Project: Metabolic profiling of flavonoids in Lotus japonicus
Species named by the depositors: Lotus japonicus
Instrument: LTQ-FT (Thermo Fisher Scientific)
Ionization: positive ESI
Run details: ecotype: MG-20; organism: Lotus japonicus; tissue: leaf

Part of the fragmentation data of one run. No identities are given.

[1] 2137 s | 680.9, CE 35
BEGIN PEAKS
535.0; 17
434.1; 10
433.0; 80
288.0; 8
287.1; 100
END PEAKS

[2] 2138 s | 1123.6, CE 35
BEGIN PEAKS
1107.6; 5
1106.7; 18
1105.6; 21
1067.6; 20
1066.6; 63
1065.6; 100
995.6; 5
994.6; 7
END PEAKS

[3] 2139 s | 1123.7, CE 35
BEGIN PEAKS
1107.6; 5
1106.7; 11
1105.7; 22
1067.6; 19
1066.6; 57
1065.7; 100
995.6; 6
994.6; 8
END PEAKS

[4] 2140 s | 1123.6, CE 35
BEGIN PEAKS
1107.7; 5
1106.7; 15
1105.7; 24
1067.6; 15
1066.7; 66
1065.7; 100
994.6; 8
END PEAKS

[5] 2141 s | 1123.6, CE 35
BEGIN PEAKS
1107.6; 4
1106.6; 14
1105.6; 22
1067.7; 17
1066.6; 63
1065.6; 100
994.6; 7
END PEAKS

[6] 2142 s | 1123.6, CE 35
BEGIN PEAKS
1107.8; 5
1106.7; 17
1105.6; 24
1067.7; 19
1066.6; 66
1065.6; 100
995.6; 4
994.6; 9
END PEAKS

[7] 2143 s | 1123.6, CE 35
BEGIN PEAKS
1107.6; 4
1106.7; 16
1105.6; 24
1067.7; 17
1066.6; 62
1065.6; 100
1037.6; 4
994.6; 7
END PEAKS

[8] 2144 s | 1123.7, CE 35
BEGIN PEAKS
1107.8; 5
1106.6; 18
1105.6; 21
1067.7; 19
1066.6; 60
1065.6; 100
995.6; 5
994.6; 7
END PEAKS

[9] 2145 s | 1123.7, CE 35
BEGIN PEAKS
1107.6; 5
1106.7; 16
1105.7; 25
1067.6; 19
1066.6; 61
1065.7; 100
994.6; 8
END PEAKS

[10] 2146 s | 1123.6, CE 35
BEGIN PEAKS
1107.6; 5
1106.7; 14
1105.7; 26
1067.6; 17
1066.6; 62
1065.6; 100
995.7; 5
994.7; 6
END PEAKS

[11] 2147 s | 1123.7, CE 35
BEGIN PEAKS
1107.7; 5
1106.6; 17
1105.6; 23
1067.6; 22
1066.6; 59
1065.6; 100
994.6; 9
END PEAKS

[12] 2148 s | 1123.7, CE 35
BEGIN PEAKS
1107.7; 4
1106.7; 16
1105.7; 24
1067.6; 18
1066.7; 63
1065.6; 100
1037.7; 4
995.5; 5
994.5; 7
END PEAKS

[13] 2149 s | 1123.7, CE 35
BEGIN PEAKS
1107.6; 6
1106.6; 13
1105.6; 23
1067.7; 18
1066.6; 57
1065.6; 100
994.6; 6
END PEAKS

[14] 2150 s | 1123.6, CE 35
BEGIN PEAKS
1106.6; 14
1105.6; 22
1067.7; 17
1066.6; 67
1065.6; 100
994.5; 8
END PEAKS

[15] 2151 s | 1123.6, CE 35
BEGIN PEAKS
1107.7; 5
1106.7; 15
1105.6; 25
1067.6; 17
1066.6; 65
1065.6; 100
995.6; 4
994.6; 8
END PEAKS

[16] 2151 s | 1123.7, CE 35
BEGIN PEAKS
1107.7; 6
1106.7; 18
1105.7; 26
1067.7; 19
1066.6; 64
1065.6; 100
994.7; 7
END PEAKS

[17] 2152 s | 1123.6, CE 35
BEGIN PEAKS
1107.7; 5
1106.6; 16
1105.6; 23
1067.6; 18
1066.6; 60
1065.6; 100
995.6; 4
994.6; 6
END PEAKS

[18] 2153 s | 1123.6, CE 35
BEGIN PEAKS
1107.8; 6
1106.7; 16
1105.6; 26
1095.5; 5
1067.8; 20
1066.7; 65
1065.6; 100
994.6; 6
END PEAKS

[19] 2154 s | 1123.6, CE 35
BEGIN PEAKS
1107.7; 5
1106.7; 14
1105.7; 24
1067.8; 18
1066.7; 64
1065.7; 100
995.6; 5
994.5; 9
END PEAKS

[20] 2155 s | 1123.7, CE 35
BEGIN PEAKS
1107.5; 5
1106.7; 14
1105.6; 26
1067.6; 21
1066.6; 64
1065.6; 100
995.6; 5
994.6; 7
END PEAKS

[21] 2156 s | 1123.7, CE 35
BEGIN PEAKS
1107.8; 5
1106.7; 14
1105.7; 20
1067.7; 20
1066.7; 61
1065.6; 100
994.5; 7
END PEAKS

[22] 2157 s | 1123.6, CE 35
BEGIN PEAKS
1107.8; 4
1106.7; 15
1105.7; 25
1095.7; 4
1067.7; 19
1066.7; 61
1065.7; 100
995.6; 4
994.6; 7
END PEAKS

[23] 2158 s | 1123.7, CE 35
BEGIN PEAKS
1107.8; 4
1106.7; 14
1105.7; 23
1067.6; 19
1066.6; 55
1065.7; 100
1037.6; 4
995.7; 5
994.6; 8
END PEAKS

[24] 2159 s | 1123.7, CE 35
BEGIN PEAKS
1107.7; 5
1106.6; 12
1105.6; 24
1067.7; 21
1066.6; 57
1065.6; 100
995.6; 5
994.6; 8
END PEAKS

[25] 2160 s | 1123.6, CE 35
BEGIN PEAKS
1107.8; 5
1106.7; 17
1105.6; 22
1067.6; 19
1066.6; 63
1065.6; 100
1037.7; 4
995.6; 4
994.5; 8
END PEAKS

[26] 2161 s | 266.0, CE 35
BEGIN PEAKS
249.0; 100
END PEAKS

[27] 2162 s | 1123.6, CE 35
BEGIN PEAKS
1107.7; 6
1106.6; 13
1105.6; 24
1067.6; 20
1066.6; 63
1065.6; 100
994.6; 7
END PEAKS

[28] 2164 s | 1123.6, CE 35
BEGIN PEAKS
1107.7; 5
1106.6; 15
1105.6; 23
1067.7; 18
1066.6; 65
1065.6; 100
995.6; 5
994.6; 8
END PEAKS

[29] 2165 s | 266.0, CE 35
BEGIN PEAKS
249.1; 100
END PEAKS

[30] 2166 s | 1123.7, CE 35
BEGIN PEAKS
1107.6; 6
1106.6; 17
1105.6; 27
1067.8; 19
1066.7; 60
1065.6; 100
995.6; 4
994.5; 7
END PEAKS

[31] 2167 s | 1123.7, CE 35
BEGIN PEAKS
1107.7; 5
1106.7; 15
1105.6; 22
1095.6; 5
1067.6; 16
1066.7; 59
1065.6; 100
995.6; 4
994.6; 7
END PEAKS

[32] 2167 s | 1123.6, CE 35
BEGIN PEAKS
1107.7; 4
1106.7; 15
1105.7; 24
1067.8; 19
1066.6; 67
1065.7; 100
1037.7; 4
995.7; 5
994.6; 7
END PEAKS

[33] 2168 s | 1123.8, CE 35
BEGIN PEAKS
1107.6; 5
1106.7; 15
1105.7; 25
1095.6; 4
1067.7; 20
1066.7; 62
1065.6; 100
995.7; 5
994.6; 8
END PEAKS

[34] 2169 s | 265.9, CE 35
BEGIN PEAKS
249.1; 100
END PEAKS

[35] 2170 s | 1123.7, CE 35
BEGIN PEAKS
1107.8; 5
1106.7; 16
1105.7; 23
1067.6; 19
1066.7; 63
1065.6; 100
995.6; 6
994.6; 7
END PEAKS

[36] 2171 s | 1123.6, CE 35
BEGIN PEAKS
1107.7; 6
1106.7; 17
1105.7; 23
1067.7; 20
1066.6; 60
1065.6; 100
995.6; 4
994.6; 8
END PEAKS

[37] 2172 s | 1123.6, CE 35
BEGIN PEAKS
1107.6; 5
1106.6; 16
1105.7; 24
1067.8; 19
1066.6; 63
1065.6; 100
995.6; 5
994.5; 7
END PEAKS

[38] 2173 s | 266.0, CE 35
BEGIN PEAKS
249.0; 100
END PEAKS

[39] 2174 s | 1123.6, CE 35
BEGIN PEAKS
1107.7; 5
1106.6; 14
1105.7; 22
1067.7; 15
1066.6; 59
1065.7; 100
994.6; 6
END PEAKS

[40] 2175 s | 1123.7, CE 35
BEGIN PEAKS
1107.7; 5
1106.7; 16
1105.6; 22
1067.6; 19
1066.6; 60
1065.6; 100
1037.6; 4
994.6; 8
END PEAKS

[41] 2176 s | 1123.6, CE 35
BEGIN PEAKS
1107.8; 5
1106.7; 14
1105.7; 22
1067.7; 16
1066.6; 61
1065.6; 100
995.6; 4
994.6; 6
END PEAKS

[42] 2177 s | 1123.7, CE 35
BEGIN PEAKS
1107.7; 5
1106.7; 15
1105.6; 23
1067.7; 22
1066.6; 65
1065.6; 100
1037.7; 5
995.6; 5
994.6; 7
END PEAKS

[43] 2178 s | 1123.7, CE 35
BEGIN PEAKS
1107.8; 5
1106.7; 14
1105.7; 26
1067.6; 19
1066.6; 64
1065.6; 100
995.6; 5
994.5; 7
END PEAKS

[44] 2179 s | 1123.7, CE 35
BEGIN PEAKS
1107.6; 6
1106.6; 16
1105.6; 24
1095.7; 4
1067.7; 20
1066.6; 64
1065.6; 100
995.6; 5
994.6; 7
END PEAKS

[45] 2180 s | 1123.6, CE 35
BEGIN PEAKS
1107.8; 7
1106.7; 17
1105.6; 23
1067.6; 18
1066.6; 60
1065.7; 100
994.6; 7
END PEAKS

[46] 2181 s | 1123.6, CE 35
BEGIN PEAKS
1107.6; 4
1106.7; 16
1105.7; 24
1067.7; 15
1066.6; 59
1065.7; 100
995.6; 4
994.6; 7
END PEAKS

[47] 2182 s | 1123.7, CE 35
BEGIN PEAKS
1107.8; 5
1106.6; 16
1105.7; 23
1067.7; 21
1066.6; 61
1065.6; 100
995.6; 6
994.6; 8
END PEAKS

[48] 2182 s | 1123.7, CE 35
BEGIN PEAKS
1107.6; 5
1106.7; 14
1105.6; 26
1067.6; 19
1066.6; 69
1065.6; 100
994.7; 8
END PEAKS

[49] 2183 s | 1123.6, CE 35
BEGIN PEAKS
1107.7; 6
1106.7; 17
1105.7; 22
1067.7; 16
1066.6; 57
1065.6; 100
995.6; 4
994.6; 9
END PEAKS

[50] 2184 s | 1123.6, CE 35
BEGIN PEAKS
1107.8; 5
1106.6; 15
1105.6; 25
1067.7; 14
1066.6; 63
1065.6; 100
995.6; 4
994.6; 8
END PEAKS

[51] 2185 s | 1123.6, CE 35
BEGIN PEAKS
1107.8; 6
1106.7; 16
1105.7; 25
1095.8; 5
1067.7; 21
1066.7; 63
1065.7; 100
994.6; 8
END PEAKS
